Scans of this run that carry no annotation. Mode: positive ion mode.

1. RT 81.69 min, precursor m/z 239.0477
mz 196.040 abund 100
mz 179.027 abund 61
mz 195.036 abund 46
mz 116.968 abund 40
mz 138.001 abund 40
mz 197.041 abund 34
mz 180.995 abund 27
mz 162.001 abund 18
mz 117.971 abund 17
mz 182.154 abund 7
mz 180.011 abund 4

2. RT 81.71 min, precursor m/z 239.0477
mz 196.010 abund 100
mz 178.989 abund 71
mz 195.028 abund 48
mz 197.001 abund 24
mz 221.163 abund 23
mz 182.130 abund 6
mz 222.205 abund 4
mz 178.136 abund 4
mz 181.071 abund 4

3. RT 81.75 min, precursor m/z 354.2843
mz 102.989 abund 100
mz 175.055 abund 50
mz 337.305 abund 22
mz 336.262 abund 21
mz 269.152 abund 4
mz 296.225 abund 4

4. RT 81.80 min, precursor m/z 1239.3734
mz 1179.136 abund 100
mz 1154.481 abund 91
mz 1221.325 abund 76
mz 1203.219 abund 39
mz 1222.176 abund 31
mz 1149.531 abund 28
mz 1230.010 abund 26
mz 971.851 abund 26
mz 1126.132 abund 22
mz 1094.669 abund 21
mz 1160.800 abund 19
mz 965.350 abund 18
mz 1111.267 abund 17
mz 1021.606 abund 17
mz 1152.467 abund 17
mz 1122.164 abund 16
mz 644.259 abund 16
mz 378.342 abund 16

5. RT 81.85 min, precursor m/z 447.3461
mz 289.054 abund 100
mz 141.015 abund 90
mz 307.153 abund 44
mz 85.034 abund 28
mz 99.032 abund 25
mz 148.904 abund 14
mz 429.358 abund 6

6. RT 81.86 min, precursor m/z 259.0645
mz 241.226 abund 100
mz 216.987 abund 69
mz 242.125 abund 33
mz 157.055 abund 26
mz 176.998 abund 20
mz 216.043 abund 18
mz 199.108 abund 13
mz 185.091 abund 11
mz 200.964 abund 9
mz 198.171 abund 8
mz 196.853 abund 8
mz 133.085 abund 8
mz 247.054 abund 6
mz 117.002 abund 5
mz 213.232 abund 4
mz 101.031 abund 4
mz 109.137 abund 3
mz 174.054 abund 3

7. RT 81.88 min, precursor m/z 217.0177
mz 157.048 abund 100
mz 199.126 abund 43
mz 173.032 abund 40
mz 175.040 abund 24
mz 155.112 abund 20
mz 129.060 abund 8
mz 188.100 abund 8
mz 176.034 abund 8
mz 171.177 abund 7
mz 200.216 abund 7
mz 181.191 abund 6
mz 189.148 abund 6
mz 115.054 abund 6
mz 198.062 abund 5
mz 134.986 abund 4
mz 121.017 abund 3

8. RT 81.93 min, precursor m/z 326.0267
mz 266.987 abund 100
mz 224.979 abund 63
mz 223.995 abund 24
mz 98.984 abund 19
mz 267.012 abund 19
mz 266.006 abund 17
mz 233.036 abund 13
mz 249.974 abund 11
mz 267.994 abund 7
mz 216.989 abund 5
mz 174.992 abund 5
mz 183.023 abund 5
mz 163.034 abund 4
mz 153.071 abund 4
mz 141.996 abund 4
mz 197.078 abund 3
mz 253.141 abund 3

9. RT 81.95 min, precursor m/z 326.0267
mz 267.035 abund 100
mz 309.246 abund 57
mz 251.035 abund 46
mz 308.269 abund 21
mz 197.108 abund 21
mz 285.187 abund 18
mz 291.299 abund 18
mz 137.094 abund 18
mz 266.181 abund 15
mz 268.120 abund 12
mz 269.163 abund 11
mz 310.349 abund 10
mz 238.163 abund 10
mz 133.068 abund 10
mz 245.043 abund 10
mz 183.123 abund 9
mz 175.029 abund 9
mz 221.127 abund 7

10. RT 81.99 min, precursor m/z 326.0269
mz 266.990 abund 100
mz 224.979 abund 85
mz 266.006 abund 36
mz 223.978 abund 20
mz 222.993 abund 5
mz 265.005 abund 3

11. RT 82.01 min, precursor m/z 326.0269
mz 266.055 abund 100
mz 307.257 abund 81
mz 308.170 abund 80
mz 309.193 abund 46
mz 267.135 abund 36
mz 264.972 abund 28
mz 284.210 abund 22
mz 268.070 abund 19
mz 251.147 abund 15
mz 289.296 abund 12
mz 181.006 abund 11
mz 290.291 abund 10
mz 263.236 abund 10
mz 291.263 abund 10
mz 237.134 abund 8
mz 179.092 abund 8
mz 262.118 abund 8
mz 253.155 abund 8

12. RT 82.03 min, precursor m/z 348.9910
mz 331.264 abund 100
mz 289.048 abund 46
mz 291.067 abund 32
mz 267.059 abund 32
mz 332.126 abund 24
mz 275.208 abund 17
mz 187.043 abund 13
mz 277.263 abund 13
mz 261.167 abund 13
mz 243.173 abund 11
mz 305.125 abund 11
mz 273.144 abund 11
mz 321.116 abund 11
mz 205.197 abund 10
mz 313.217 abund 10
mz 340.228 abund 9
mz 306.032 abund 8
mz 149.092 abund 8

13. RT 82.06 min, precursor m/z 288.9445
mz 104.992 abund 100
mz 106.086 abund 48
mz 227.201 abund 26
mz 174.915 abund 23
mz 172.972 abund 22
mz 116.909 abund 6
mz 228.204 abund 4

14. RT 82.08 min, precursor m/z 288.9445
mz 106.043 abund 100
mz 104.936 abund 60
mz 271.236 abund 36
mz 87.975 abund 17
mz 230.978 abund 16
mz 229.123 abund 15
mz 272.151 abund 11
mz 227.971 abund 7
mz 247.146 abund 6
mz 261.164 abund 6
mz 246.114 abund 5
mz 190.952 abund 5
mz 245.214 abund 5
mz 253.277 abund 5
mz 107.126 abund 5
mz 232.968 abund 3
mz 178.145 abund 3
mz 203.843 abund 3

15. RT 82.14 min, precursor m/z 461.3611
mz 149.023 abund 100
mz 179.027 abund 12
mz 195.100 abund 11
mz 255.120 abund 9
mz 138.001 abund 8
mz 109.101 abund 8
mz 181.084 abund 6
mz 222.978 abund 6
mz 403.228 abund 6
mz 387.229 abund 6
mz 255.155 abund 5
mz 329.190 abund 5
mz 139.074 abund 5
mz 266.049 abund 5
mz 104.992 abund 5
mz 199.849 abund 5
mz 189.167 abund 5
mz 339.082 abund 5

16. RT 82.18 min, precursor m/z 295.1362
mz 277.166 abund 100
mz 235.112 abund 40
mz 237.136 abund 37
mz 178.979 abund 16
mz 278.190 abund 14
mz 267.260 abund 14
mz 253.138 abund 11
mz 249.204 abund 11
mz 276.324 abund 10
mz 259.121 abund 8
mz 207.149 abund 8
mz 149.128 abund 7
mz 151.099 abund 7
mz 233.137 abund 6
mz 157.141 abund 5
mz 221.161 abund 5
mz 236.109 abund 5
mz 123.081 abund 4

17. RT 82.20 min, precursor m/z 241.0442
mz 180.987 abund 100
mz 223.173 abund 42
mz 181.951 abund 40
mz 205.182 abund 7
mz 222.233 abund 7
mz 199.157 abund 5
mz 183.085 abund 5
mz 180.115 abund 5

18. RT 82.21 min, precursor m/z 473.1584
mz 195.036 abund 100
mz 417.220 abund 83
mz 361.157 abund 79
mz 104.992 abund 26
mz 237.083 abund 25
mz 305.095 abund 17
mz 116.968 abund 16
mz 103.075 abund 11
mz 296.942 abund 8
mz 319.111 abund 6
mz 181.084 abund 6
mz 320.967 abund 6
mz 109.101 abund 5
mz 363.168 abund 5
mz 375.186 abund 4
mz 399.207 abund 4
mz 289.060 abund 4
mz 152.971 abund 3

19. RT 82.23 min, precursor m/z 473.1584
mz 237.054 abund 100
mz 417.296 abund 88
mz 455.429 abund 31
mz 413.337 abund 14
mz 415.224 abund 13
mz 454.475 abund 11
mz 456.349 abund 9
mz 195.085 abund 6
mz 412.724 abund 5
mz 388.411 abund 5
mz 385.296 abund 4
mz 414.198 abund 4
mz 391.077 abund 4
mz 437.254 abund 4
mz 429.421 abund 4
mz 287.133 abund 4
mz 361.339 abund 3
mz 289.241 abund 3

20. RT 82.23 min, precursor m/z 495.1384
mz 259.065 abund 100
mz 439.203 abund 44
mz 383.141 abund 12

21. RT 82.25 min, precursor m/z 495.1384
mz 258.990 abund 100
mz 439.197 abund 98
mz 477.384 abund 23
mz 435.235 abund 13
mz 476.413 abund 11
mz 413.207 abund 9
mz 383.191 abund 7
mz 434.411 abund 5
mz 437.286 abund 5
mz 459.381 abund 4
mz 478.495 abund 4

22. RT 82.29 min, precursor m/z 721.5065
mz 184.073 abund 100
mz 185.077 abund 10
mz 605.368 abund 6
mz 108.008 abund 5
mz 549.315 abund 5
mz 690.466 abund 5
mz 169.903 abund 5
mz 465.144 abund 5
mz 341.302 abund 5
mz 353.990 abund 4
mz 452.361 abund 4
mz 97.102 abund 4
mz 155.109 abund 4

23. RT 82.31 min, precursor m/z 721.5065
mz 703.732 abund 100
mz 661.451 abund 79
mz 702.821 abund 38
mz 704.746 abund 35
mz 663.436 abund 33
mz 184.018 abund 31
mz 639.106 abund 19
mz 664.386 abund 17
mz 662.398 abund 16
mz 685.853 abund 15
mz 539.525 abund 14
mz 575.582 abund 14
mz 397.321 abund 14
mz 606.682 abund 13
mz 637.302 abund 13
mz 437.312 abund 13
mz 633.677 abund 13
mz 685.136 abund 11

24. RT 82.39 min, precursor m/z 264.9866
mz 222.977 abund 100
mz 264.987 abund 78
mz 223.978 abund 31
mz 221.993 abund 7
mz 224.979 abund 5
mz 207.003 abund 4

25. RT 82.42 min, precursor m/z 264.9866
mz 247.210 abund 100
mz 205.038 abund 20
mz 207.088 abund 18
mz 180.971 abund 16
mz 248.178 abund 15
mz 221.143 abund 10
mz 123.059 abund 10
mz 81.037 abund 9
mz 149.017 abund 9
mz 223.032 abund 8
mz 229.248 abund 8
mz 191.153 abund 7
mz 219.204 abund 6
mz 204.065 abund 6
mz 177.128 abund 6
mz 209.162 abund 6
mz 236.207 abund 6
mz 104.931 abund 6

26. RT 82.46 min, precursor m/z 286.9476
mz 104.903 abund 100
mz 228.785 abund 23
mz 269.188 abund 22
mz 270.142 abund 16
mz 268.222 abund 14
mz 244.116 abund 13
mz 227.072 abund 12
mz 245.092 abund 8
mz 226.126 abund 6
mz 205.044 abund 6
mz 198.189 abund 5
mz 241.179 abund 5
mz 243.199 abund 5
mz 137.049 abund 5
mz 124.944 abund 3
mz 213.106 abund 3

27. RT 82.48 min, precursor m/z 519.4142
mz 501.523 abund 100
mz 459.392 abund 40
mz 461.348 abund 28
mz 502.440 abund 14
mz 445.269 abund 12
mz 477.507 abund 11
mz 483.415 abund 11
mz 462.325 abund 10
mz 437.221 abund 8
mz 349.337 abund 6
mz 460.187 abund 6
mz 434.095 abund 6
mz 443.249 abund 5
mz 457.500 abund 5
mz 435.151 abund 5
mz 401.391 abund 5
mz 387.304 abund 5
mz 255.140 abund 5

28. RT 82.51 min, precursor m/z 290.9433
mz 104.992 abund 100
mz 174.972 abund 48
mz 176.914 abund 38
mz 231.034 abund 9
mz 173.973 abund 6
mz 146.940 abund 5
mz 118.909 abund 5
mz 175.916 abund 5

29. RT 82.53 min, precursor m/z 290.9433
mz 273.235 abund 100
mz 104.933 abund 79
mz 231.181 abund 79
mz 230.114 abund 37
mz 274.098 abund 24
mz 249.221 abund 22
mz 272.295 abund 22
mz 227.179 abund 19
mz 263.108 abund 15
mz 232.153 abund 15
mz 248.170 abund 14
mz 233.104 abund 13
mz 169.088 abund 12
mz 203.138 abund 12
mz 217.134 abund 10
mz 151.115 abund 9
mz 123.139 abund 8
mz 106.020 abund 7

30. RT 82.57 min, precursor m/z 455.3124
mz 437.406 abund 100
mz 395.283 abund 45
mz 373.146 abund 42
mz 438.369 abund 30
mz 397.294 abund 24
mz 315.258 abund 23
mz 329.259 abund 22
mz 371.117 abund 16
mz 381.265 abund 15
mz 370.132 abund 13
mz 359.195 abund 12
mz 419.307 abund 11
mz 325.194 abund 10
mz 367.271 abund 10
mz 323.341 abund 9
mz 251.204 abund 8
mz 309.325 abund 8
mz 446.946 abund 8

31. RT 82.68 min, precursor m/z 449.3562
mz 431.365 abund 100
mz 389.219 abund 40
mz 141.083 abund 29
mz 391.259 abund 27
mz 291.190 abund 26
mz 290.134 abund 23
mz 309.316 abund 19
mz 432.393 abund 17
mz 142.119 abund 17
mz 308.219 abund 17
mz 85.081 abund 14
mz 413.412 abund 14
mz 289.164 abund 13
mz 367.217 abund 12
mz 179.067 abund 11
mz 99.068 abund 9
mz 403.683 abund 8
mz 267.130 abund 8

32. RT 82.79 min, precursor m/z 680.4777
mz 662.645 abund 100
mz 663.606 abund 46
mz 620.346 abund 32
mz 622.426 abund 31
mz 623.377 abund 26
mz 624.497 abund 21
mz 661.888 abund 14
mz 595.346 abund 12
mz 568.567 abund 12
mz 637.758 abund 11
mz 599.275 abund 11
mz 645.559 abund 11
mz 621.241 abund 10
mz 644.667 abund 10
mz 596.197 abund 8
mz 598.246 abund 6
mz 523.694 abund 6
mz 397.063 abund 6

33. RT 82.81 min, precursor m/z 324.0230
mz 306.281 abund 100
mz 305.316 abund 87
mz 265.136 abund 41
mz 264.230 abund 41
mz 307.228 abund 32
mz 179.057 abund 29
mz 263.215 abund 24
mz 235.230 abund 21
mz 282.217 abund 19
mz 267.274 abund 17
mz 278.282 abund 13
mz 239.157 abund 13
mz 266.169 abund 12
mz 225.185 abund 10
mz 209.119 abund 10
mz 180.171 abund 10
mz 280.243 abund 9
mz 277.220 abund 8

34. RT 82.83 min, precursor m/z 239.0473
mz 196.040 abund 100
mz 179.027 abund 52
mz 195.036 abund 48
mz 116.968 abund 39
mz 197.040 abund 33
mz 138.001 abund 33
mz 180.995 abund 22
mz 117.971 abund 17
mz 162.001 abund 16
mz 182.154 abund 7
mz 180.011 abund 4

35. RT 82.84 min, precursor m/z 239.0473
mz 196.048 abund 100
mz 179.013 abund 57
mz 195.019 abund 56
mz 197.017 abund 25
mz 221.162 abund 21
mz 222.152 abund 5
mz 220.159 abund 4
mz 193.115 abund 4
mz 181.051 abund 4
mz 133.082 abund 3

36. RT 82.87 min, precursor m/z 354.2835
mz 102.979 abund 100
mz 175.077 abund 48
mz 337.299 abund 22
mz 336.305 abund 19
mz 295.185 abund 4

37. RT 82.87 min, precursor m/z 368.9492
mz 104.992 abund 100
mz 286.948 abund 12
mz 327.078 abund 9
mz 283.908 abund 7
mz 106.086 abund 6
mz 286.984 abund 4
mz 183.023 abund 4
mz 186.995 abund 4
mz 237.110 abund 3
mz 295.151 abund 3
mz 287.195 abund 3

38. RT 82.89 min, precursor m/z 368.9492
mz 286.964 abund 100
mz 351.257 abund 33
mz 309.185 abund 32
mz 350.266 abund 19
mz 333.227 abund 13
mz 311.175 abund 11
mz 327.194 abund 8
mz 295.229 abund 8
mz 308.286 abund 7
mz 187.061 abund 7
mz 237.252 abund 6
mz 352.355 abund 6
mz 179.084 abund 5
mz 183.068 abund 5
mz 310.261 abund 5
mz 281.226 abund 4
mz 326.354 abund 4
mz 161.118 abund 4

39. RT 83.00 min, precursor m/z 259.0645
mz 217.152 abund 100
mz 241.156 abund 66
mz 156.959 abund 51
mz 240.303 abund 27
mz 199.141 abund 13
mz 200.119 abund 13
mz 242.248 abund 13
mz 177.109 abund 13
mz 216.228 abund 12
mz 174.179 abund 12
mz 213.222 abund 9
mz 215.097 abund 7
mz 214.142 abund 5
mz 161.158 abund 5
mz 143.066 abund 5
mz 114.076 abund 5
mz 71.919 abund 4
mz 76.030 abund 4

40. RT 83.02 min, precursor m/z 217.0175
mz 157.037 abund 100
mz 173.119 abund 45
mz 155.060 abund 44
mz 199.214 abund 27
mz 114.146 abund 14
mz 157.986 abund 13
mz 175.083 abund 12
mz 176.029 abund 11
mz 59.056 abund 9
mz 198.214 abund 7
mz 156.036 abund 7
mz 111.087 abund 3
mz 112.112 abund 3

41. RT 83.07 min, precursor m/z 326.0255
mz 266.987 abund 100
mz 224.979 abund 58
mz 223.995 abund 22
mz 98.984 abund 19
mz 267.012 abund 19
mz 266.006 abund 19
mz 249.974 abund 10
mz 233.036 abund 10
mz 267.993 abund 6
mz 216.989 abund 5
mz 183.023 abund 5
mz 251.048 abund 5
mz 174.992 abund 5
mz 153.070 abund 4
mz 163.034 abund 4
mz 141.997 abund 3

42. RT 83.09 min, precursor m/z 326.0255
mz 267.165 abund 100
mz 309.237 abund 60
mz 250.943 abund 54
mz 308.261 abund 43
mz 245.055 abund 22
mz 266.269 abund 20
mz 285.291 abund 17
mz 197.089 abund 14
mz 133.049 abund 14
mz 269.213 abund 13
mz 281.303 abund 13
mz 253.173 abund 13
mz 183.090 abund 12
mz 291.243 abund 10
mz 221.174 abund 10
mz 310.316 abund 10
mz 263.186 abund 9
mz 174.951 abund 9

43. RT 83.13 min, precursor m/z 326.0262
mz 266.155 abund 100
mz 307.316 abund 88
mz 308.218 abund 88
mz 267.061 abund 54
mz 265.249 abund 32
mz 309.227 abund 24
mz 289.275 abund 19
mz 193.057 abund 19
mz 181.014 abund 17
mz 268.194 abund 13
mz 290.130 abund 12
mz 284.119 abund 11
mz 212.164 abund 11
mz 280.303 abund 11
mz 238.144 abund 11
mz 237.071 abund 10
mz 283.195 abund 10
mz 186.218 abund 8

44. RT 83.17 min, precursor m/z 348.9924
mz 331.327 abund 100
mz 267.060 abund 28
mz 330.248 abund 19
mz 332.403 abund 16
mz 291.178 abund 14
mz 340.294 abund 14
mz 305.349 abund 14
mz 287.304 abund 11
mz 308.169 abund 10
mz 289.154 abund 9
mz 307.247 abund 9
mz 313.379 abund 8
mz 290.187 abund 8
mz 195.189 abund 8
mz 180.109 abund 8
mz 249.201 abund 8
mz 275.223 abund 7
mz 189.088 abund 7

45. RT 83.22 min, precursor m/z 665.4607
mz 553.336 abund 100
mz 609.399 abund 56
mz 497.273 abund 56
mz 496.270 abund 40
mz 552.333 abund 37
mz 548.870 abund 18
mz 608.396 abund 12
mz 352.395 abund 8
mz 551.335 abund 5
mz 495.264 abund 5
mz 353.396 abund 3
mz 219.970 abund 3

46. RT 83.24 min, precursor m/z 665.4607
mz 609.472 abund 100
mz 608.489 abund 24
mz 553.389 abund 22
mz 647.693 abund 15
mz 646.935 abund 14
mz 552.406 abund 10
mz 607.237 abund 10
mz 605.530 abund 6
mz 648.462 abund 6

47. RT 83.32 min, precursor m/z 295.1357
mz 277.264 abund 100
mz 237.079 abund 52
mz 235.106 abund 25
mz 179.075 abund 19
mz 259.242 abund 12
mz 221.164 abund 12
mz 253.167 abund 11
mz 249.225 abund 10
mz 278.215 abund 10
mz 239.224 abund 10
mz 276.269 abund 9
mz 267.237 abund 8
mz 135.169 abund 7
mz 207.127 abund 7
mz 123.068 abund 6
mz 177.167 abund 5
mz 223.153 abund 5
mz 217.145 abund 5

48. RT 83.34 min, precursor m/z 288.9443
mz 104.992 abund 100
mz 106.086 abund 44
mz 172.972 abund 22
mz 227.201 abund 22
mz 174.915 abund 21
mz 116.909 abund 4
mz 144.941 abund 4
mz 228.205 abund 4

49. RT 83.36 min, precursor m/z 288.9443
mz 106.079 abund 100
mz 104.913 abund 68
mz 227.218 abund 39
mz 271.125 abund 39
mz 229.047 abund 32
mz 88.005 abund 21
mz 270.322 abund 19
mz 230.970 abund 11
mz 228.163 abund 10
mz 246.002 abund 8
mz 243.266 abund 6
mz 106.993 abund 5
mz 207.184 abund 5
mz 215.113 abund 5
mz 203.101 abund 4
mz 149.132 abund 4
mz 230.113 abund 4
mz 219.160 abund 4

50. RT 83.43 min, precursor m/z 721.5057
mz 184.073 abund 100
mz 185.078 abund 9
mz 549.317 abund 7
mz 705.734 abund 5
mz 136.948 abund 5
mz 118.002 abund 5
mz 470.171 abund 5
mz 95.087 abund 5
mz 343.321 abund 5
mz 182.100 abund 5
mz 220.867 abund 5
mz 140.903 abund 5
mz 449.669 abund 5
mz 90.877 abund 5
mz 425.950 abund 5
mz 263.156 abund 5
mz 193.950 abund 5
mz 126.155 abund 4

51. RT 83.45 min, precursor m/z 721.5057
mz 703.670 abund 100
mz 661.254 abund 96
mz 184.038 abund 42
mz 663.561 abund 42
mz 702.745 abund 39
mz 704.597 abund 33
mz 639.432 abund 27
mz 685.475 abund 24
mz 635.380 abund 21
mz 636.622 abund 20
mz 469.381 abund 15
mz 647.584 abund 14
mz 551.548 abund 14
mz 640.402 abund 13
mz 577.284 abund 13
mz 483.486 abund 12
mz 659.503 abund 12
mz 662.227 abund 11

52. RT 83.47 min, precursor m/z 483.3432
mz 465.498 abund 100
mz 423.236 abund 53
mz 466.539 abund 44
mz 343.248 abund 35
mz 329.225 abund 34
mz 425.320 abund 29
mz 474.861 abund 22
mz 301.253 abund 18
mz 401.267 abund 16
mz 398.273 abund 14
mz 447.385 abund 14
mz 395.219 abund 14
mz 475.577 abund 11
mz 399.234 abund 11
mz 259.014 abund 11
mz 439.383 abund 10
mz 424.206 abund 9
mz 409.306 abund 9

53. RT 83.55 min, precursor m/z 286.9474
mz 105.017 abund 100
mz 269.276 abund 20
mz 226.100 abund 15
mz 268.183 abund 15
mz 245.124 abund 14
mz 227.082 abund 14
mz 205.023 abund 12
mz 270.204 abund 11
mz 229.079 abund 9
mz 228.220 abund 6
mz 255.196 abund 5
mz 251.288 abund 5
mz 155.098 abund 4
mz 243.089 abund 4
mz 139.134 abund 4
mz 213.122 abund 4

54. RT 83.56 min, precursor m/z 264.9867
mz 222.977 abund 100
mz 264.987 abund 77
mz 223.978 abund 35
mz 221.993 abund 6
mz 224.979 abund 6
mz 207.003 abund 3

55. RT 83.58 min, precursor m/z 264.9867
mz 247.290 abund 100
mz 205.127 abund 17
mz 207.196 abund 13
mz 229.209 abund 12
mz 177.181 abund 10
mz 223.128 abund 9
mz 206.159 abund 9
mz 149.110 abund 9
mz 248.177 abund 8
mz 81.059 abund 6
mz 219.201 abund 6
mz 151.151 abund 6
mz 191.243 abund 6
mz 123.105 abund 5
mz 111.119 abund 5
mz 105.030 abund 5
mz 201.211 abund 5
mz 113.099 abund 4

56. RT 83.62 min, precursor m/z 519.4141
mz 501.428 abund 100
mz 459.304 abund 46
mz 461.284 abund 28
mz 502.358 abund 17
mz 437.231 abund 15
mz 483.328 abund 14
mz 473.390 abund 10
mz 476.897 abund 8
mz 431.395 abund 8
mz 434.163 abund 8
mz 435.143 abund 8
mz 475.388 abund 8
mz 484.511 abund 8
mz 445.468 abund 7
mz 460.331 abund 7
mz 444.779 abund 6
mz 311.184 abund 6
mz 510.464 abund 5

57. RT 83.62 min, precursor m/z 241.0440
mz 139.997 abund 100
mz 181.979 abund 59
mz 182.992 abund 45
mz 139.969 abund 40
mz 163.997 abund 35
mz 163.968 abund 28
mz 181.024 abund 28
mz 140.981 abund 16
mz 180.995 abund 13
mz 177.009 abund 12
mz 158.008 abund 12
mz 181.170 abund 10
mz 182.008 abund 9
mz 165.965 abund 8
mz 141.965 abund 6
mz 162.985 abund 5
mz 199.035 abund 4
mz 187.004 abund 4

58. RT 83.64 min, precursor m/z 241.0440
mz 181.048 abund 100
mz 181.957 abund 53
mz 223.177 abund 46
mz 205.159 abund 10
mz 183.091 abund 10
mz 199.057 abund 6
mz 180.142 abund 6
mz 195.142 abund 5
mz 197.208 abund 4
mz 224.080 abund 3

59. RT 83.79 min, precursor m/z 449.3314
mz 179.027 abund 100
mz 431.392 abund 59
mz 149.024 abund 45
mz 104.992 abund 41
mz 123.116 abund 40
mz 150.027 abund 38
mz 391.229 abund 33
mz 197.038 abund 30
mz 389.225 abund 26
mz 162.001 abund 25
mz 203.951 abund 22
mz 389.272 abund 22
mz 249.161 abund 19

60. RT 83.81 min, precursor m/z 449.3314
mz 431.387 abund 100
mz 389.203 abund 43
mz 141.101 abund 29
mz 290.237 abund 29
mz 291.140 abund 25
mz 391.254 abund 25
mz 432.361 abund 22
mz 309.228 abund 22
mz 142.006 abund 22
mz 289.225 abund 15
mz 413.387 abund 14
mz 99.071 abund 13
mz 308.158 abund 11
mz 85.102 abund 10
mz 390.345 abund 10
mz 178.923 abund 9
mz 387.295 abund 8
mz 365.251 abund 7

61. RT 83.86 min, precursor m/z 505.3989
mz 487.484 abund 100
mz 445.283 abund 42
mz 488.451 abund 29
mz 447.376 abund 18
mz 486.748 abund 18
mz 496.989 abund 15
mz 423.173 abund 12
mz 461.459 abund 8
mz 446.363 abund 8
mz 421.025 abund 7
mz 463.371 abund 7
mz 431.499 abund 6
mz 317.352 abund 6
mz 429.487 abund 5
mz 481.331 abund 5
mz 333.287 abund 5
mz 449.255 abund 5
mz 420.239 abund 5

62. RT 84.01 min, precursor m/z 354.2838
mz 102.999 abund 100
mz 175.056 abund 47
mz 336.258 abund 20
mz 337.367 abund 17
mz 294.233 abund 5
mz 296.356 abund 3

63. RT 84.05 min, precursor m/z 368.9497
mz 104.992 abund 100
mz 327.079 abund 8
mz 106.086 abund 7
mz 283.908 abund 6
mz 295.151 abund 5
mz 326.905 abund 4
mz 286.950 abund 3
mz 209.078 abund 3

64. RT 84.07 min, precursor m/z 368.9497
mz 286.935 abund 100
mz 351.231 abund 25
mz 309.170 abund 24
mz 350.297 abund 18
mz 327.173 abund 13
mz 311.080 abund 10
mz 352.290 abund 6
mz 186.947 abund 5
mz 326.295 abund 5
mz 237.170 abund 5
mz 259.158 abund 5
mz 308.184 abund 4
mz 243.194 abund 4
mz 209.167 abund 4
mz 295.226 abund 3
mz 179.100 abund 3
mz 135.098 abund 3
mz 322.278 abund 3

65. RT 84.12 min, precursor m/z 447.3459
mz 289.070 abund 100
mz 141.032 abund 91
mz 307.168 abund 45
mz 85.039 abund 30
mz 99.028 abund 24
mz 148.932 abund 14
mz 429.475 abund 6

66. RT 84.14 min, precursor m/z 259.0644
mz 217.023 abund 100
mz 241.154 abund 77
mz 156.971 abund 52
mz 242.123 abund 21
mz 240.168 abund 20
mz 199.203 abund 19
mz 201.188 abund 16
mz 223.094 abund 13
mz 215.126 abund 12
mz 177.083 abund 11
mz 135.162 abund 8
mz 224.128 abund 8
mz 185.080 abund 8
mz 175.119 abund 8
mz 200.113 abund 8
mz 216.148 abund 8
mz 169.152 abund 7
mz 171.203 abund 7

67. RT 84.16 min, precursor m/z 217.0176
mz 157.015 abund 100
mz 173.102 abund 28
mz 155.112 abund 21
mz 175.083 abund 19
mz 198.170 abund 11
mz 59.087 abund 11
mz 157.871 abund 11
mz 129.024 abund 10
mz 199.131 abund 9
mz 161.135 abund 7
mz 114.085 abund 6
mz 115.052 abund 6
mz 156.198 abund 4
mz 174.119 abund 4
mz 175.999 abund 3

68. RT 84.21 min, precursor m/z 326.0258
mz 266.987 abund 100
mz 224.979 abund 55
mz 223.995 abund 22
mz 98.984 abund 19
mz 267.012 abund 18
mz 266.006 abund 15
mz 249.974 abund 10
mz 233.036 abund 10
mz 267.994 abund 8
mz 174.992 abund 6
mz 216.989 abund 5
mz 163.034 abund 5
mz 153.070 abund 4
mz 197.080 abund 4
mz 251.047 abund 3
mz 183.023 abund 3
mz 104.992 abund 3

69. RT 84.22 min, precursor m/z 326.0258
mz 267.000 abund 100
mz 309.194 abund 90
mz 250.984 abund 57
mz 308.242 abund 31
mz 245.083 abund 24
mz 285.166 abund 22
mz 310.281 abund 21
mz 196.978 abund 19
mz 269.046 abund 16
mz 266.049 abund 15
mz 123.013 abund 15
mz 136.952 abund 15
mz 253.145 abund 14
mz 268.120 abund 13
mz 183.107 abund 12
mz 174.893 abund 12
mz 318.232 abund 11
mz 221.193 abund 11

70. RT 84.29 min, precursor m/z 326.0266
mz 308.260 abund 100
mz 266.068 abund 90
mz 307.359 abund 71
mz 267.185 abund 43
mz 309.179 abund 34
mz 265.260 abund 21
mz 284.228 abund 20
mz 268.224 abund 17
mz 193.191 abund 14
mz 181.082 abund 13
mz 263.323 abund 13
mz 289.295 abund 13
mz 237.213 abund 12
mz 137.126 abund 12
mz 298.302 abund 10
mz 283.225 abund 10
mz 281.291 abund 10
mz 241.177 abund 8

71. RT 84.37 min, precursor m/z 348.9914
mz 331.315 abund 100
mz 330.353 abund 50
mz 289.112 abund 34
mz 332.332 abund 26
mz 267.099 abund 23
mz 291.314 abund 20
mz 307.272 abund 16
mz 261.254 abund 16
mz 321.234 abund 16
mz 303.372 abund 12
mz 313.251 abund 12
mz 304.264 abund 10
mz 179.137 abund 9
mz 187.055 abund 9
mz 287.171 abund 8
mz 290.223 abund 7
mz 193.219 abund 7
mz 288.251 abund 7

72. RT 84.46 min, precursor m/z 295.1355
mz 277.154 abund 100
mz 237.045 abund 45
mz 235.097 abund 31
mz 179.047 abund 14
mz 276.270 abund 11
mz 249.271 abund 10
mz 259.056 abund 10
mz 207.252 abund 9
mz 123.014 abund 8
mz 253.160 abund 7
mz 278.240 abund 7
mz 193.178 abund 6
mz 217.117 abund 5
mz 99.121 abund 5
mz 236.081 abund 5
mz 234.152 abund 4
mz 136.987 abund 4
mz 122.092 abund 4

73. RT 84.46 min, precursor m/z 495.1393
mz 259.065 abund 100
mz 439.204 abund 45
mz 383.141 abund 13

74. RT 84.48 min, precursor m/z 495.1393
mz 259.071 abund 100
mz 439.263 abund 80
mz 477.413 abund 19
mz 435.420 abund 13
mz 476.489 abund 11
mz 383.247 abund 7
mz 478.415 abund 5
mz 437.351 abund 5
mz 413.378 abund 5
mz 459.502 abund 4

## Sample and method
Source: Homo sapiens
MS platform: LTQ Orbitrap Velos
Preparation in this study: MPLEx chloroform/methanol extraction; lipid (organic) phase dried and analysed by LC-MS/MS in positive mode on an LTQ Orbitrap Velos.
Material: Calu-3 2B4 cells
Time: 0 hours
Method: lipidomics, positive mode
Treatment: mock infection
Project: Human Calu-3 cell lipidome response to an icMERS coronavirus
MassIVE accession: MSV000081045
